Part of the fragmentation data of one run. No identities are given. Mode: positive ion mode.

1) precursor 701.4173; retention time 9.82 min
352.219 / 0.140
351.216 / 0.534
335.212 / 0.025
334.205 / 0.223
333.205 / 0.908
316.195 / 0.241
315.195 / 1.000
271.205 / 0.089
259.132 / 0.027
245.123 / 0.037
206.092 / 0.046
205.085 / 0.293
191.067 / 0.054

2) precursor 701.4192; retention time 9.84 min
352.227 / 0.085
351.217 / 0.552
335.208 / 0.029
334.207 / 0.217
333.206 / 0.823
316.196 / 0.230
315.195 / 1.000
297.185 / 0.033
271.204 / 0.093
259.134 / 0.044
245.118 / 0.024
233.115 / 0.026
219.103 / 0.025
206.088 / 0.043
205.086 / 0.304
191.070 / 0.036

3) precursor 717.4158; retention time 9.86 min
352.223 / 0.090
351.215 / 0.494
349.205 / 0.106
335.207 / 0.066
334.214 / 0.146
333.207 / 0.668
331.226 / 0.069
331.185 / 0.049
316.198 / 0.200
315.197 / 1.000
271.298 / 0.048
271.203 / 0.079
233.117 / 0.080
207.044 / 0.061
206.087 / 0.061
205.153 / 0.055
205.087 / 0.327

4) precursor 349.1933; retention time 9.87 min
333.202 / 0.073
331.189 / 0.065
315.198 / 0.169
297.186 / 0.067
259.132 / 0.073
245.118 / 0.166
241.126 / 0.112
231.100 / 0.325
229.083 / 0.085
227.105 / 0.140
221.084 / 0.142
219.100 / 0.073
217.087 / 0.092
215.112 / 0.071
207.065 / 0.291
205.086 / 1.000
203.070 / 0.305
201.123 / 0.142
201.052 / 0.089
191.070 / 0.210
189.087 / 0.216
189.054 / 0.402
187.110 / 0.084
187.075 / 0.138
171.079 / 0.061
161.096 / 0.249
159.079 / 0.184
69.069 / 0.122

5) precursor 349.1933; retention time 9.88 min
331.193 / 0.109
315.194 / 0.307
313.177 / 0.126
297.186 / 0.140
279.176 / 0.097
269.191 / 0.106
245.120 / 0.111
241.123 / 0.094
231.105 / 0.253
229.120 / 0.087
229.085 / 0.137
227.108 / 0.287
221.082 / 0.300
217.086 / 0.175
215.139 / 0.135
207.065 / 0.785
205.086 / 1.000
203.070 / 0.687
201.127 / 0.171
201.053 / 0.127
191.069 / 0.204
189.055 / 0.785
187.109 / 0.212
187.075 / 0.186
187.041 / 0.124
161.097 / 0.429
159.082 / 0.201
69.070 / 0.218

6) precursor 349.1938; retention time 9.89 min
315.192 / 0.175
313.181 / 0.171
245.116 / 0.177
241.113 / 0.109
231.128 / 0.169
231.103 / 0.170
229.086 / 0.125
227.108 / 0.172
221.081 / 0.256
219.065 / 0.095
217.086 / 0.133
213.088 / 0.101
207.064 / 0.819
205.085 / 0.906
204.071 / 0.112
203.070 / 0.739
201.124 / 0.146
201.057 / 0.185
191.069 / 0.158
189.054 / 1.000
187.077 / 0.161
187.039 / 0.155
163.036 / 0.102
161.096 / 0.351
159.081 / 0.124
147.080 / 0.100
83.087 / 0.106
69.069 / 0.183

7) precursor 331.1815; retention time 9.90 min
318.075 / 0.031
317.062 / 0.146
316.057 / 1.000
315.193 / 0.026
313.998 / 0.032
301.031 / 0.060
297.182 / 0.050
269.189 / 0.051
255.116 / 0.029
233.093 / 0.034
231.092 / 0.031
207.066 / 0.038
205.086 / 0.038
204.047 / 0.028
203.078 / 0.042
197.096 / 0.031
189.088 / 0.106
189.051 / 0.084
187.033 / 0.029
177.099 / 0.038
168.007 / 0.027
161.096 / 0.027
69.070 / 0.056

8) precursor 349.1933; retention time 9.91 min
333.199 / 0.099
331.194 / 0.130
315.199 / 0.264
313.178 / 0.107
297.184 / 0.095
285.181 / 0.088
257.115 / 0.146
245.115 / 0.159
241.119 / 0.092
231.133 / 0.117
231.102 / 0.142
229.085 / 0.134
227.106 / 0.272
221.083 / 0.264
217.082 / 0.200
208.073 / 0.121
207.063 / 0.765
205.085 / 0.528
203.069 / 0.682
199.114 / 0.096
191.073 / 0.101
190.061 / 0.097
189.055 / 1.000
187.074 / 0.136
161.095 / 0.161
159.078 / 0.086
145.063 / 0.085
69.070 / 0.229

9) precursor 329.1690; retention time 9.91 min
317.070 / 0.065
316.183 / 0.030
316.057 / 1.000
311.162 / 0.115
301.038 / 0.036
269.096 / 0.042
268.114 / 0.025
260.119 / 0.025
259.087 / 0.026
256.110 / 0.026
255.099 / 0.034
207.073 / 0.031
189.055 / 0.078
171.072 / 0.034
168.002 / 0.029
137.063 / 0.033
132.123 / 0.028

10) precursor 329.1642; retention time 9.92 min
329.169 / 0.062
317.060 / 0.100
316.158 / 0.074
316.057 / 1.000
313.085 / 0.029
312.174 / 0.052
311.208 / 0.036
311.159 / 0.091
301.026 / 0.036
299.151 / 0.028
283.199 / 0.042
283.169 / 0.037
255.096 / 0.056
243.107 / 0.041
229.127 / 0.030
228.117 / 0.031
228.068 / 0.031
215.067 / 0.030
213.056 / 0.029
203.117 / 0.029
199.094 / 0.044
191.071 / 0.061
189.088 / 0.042
189.051 / 0.062
175.111 / 0.034
137.061 / 0.031
109.104 / 0.085

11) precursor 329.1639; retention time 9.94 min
317.109 / 0.043
317.059 / 0.130
316.057 / 1.000
312.162 / 0.106
311.166 / 0.124
301.033 / 0.047
274.111 / 0.043
271.117 / 0.043
221.083 / 0.048
189.059 / 0.048
123.077 / 0.048
109.098 / 0.052

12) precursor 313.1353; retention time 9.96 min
285.148 / 1.000
266.146 / 0.185
243.117 / 0.156
227.108 / 0.188
197.060 / 0.200
195.127 / 0.150
183.086 / 0.153
120.095 / 0.200

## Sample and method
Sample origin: Eremophila scaberula
MS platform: micrOTOF-Q II
Preparation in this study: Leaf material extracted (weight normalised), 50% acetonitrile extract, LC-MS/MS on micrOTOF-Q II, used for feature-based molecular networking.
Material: leaf extract
Phylogenetic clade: h14
Setting: southwestern temperate
Title: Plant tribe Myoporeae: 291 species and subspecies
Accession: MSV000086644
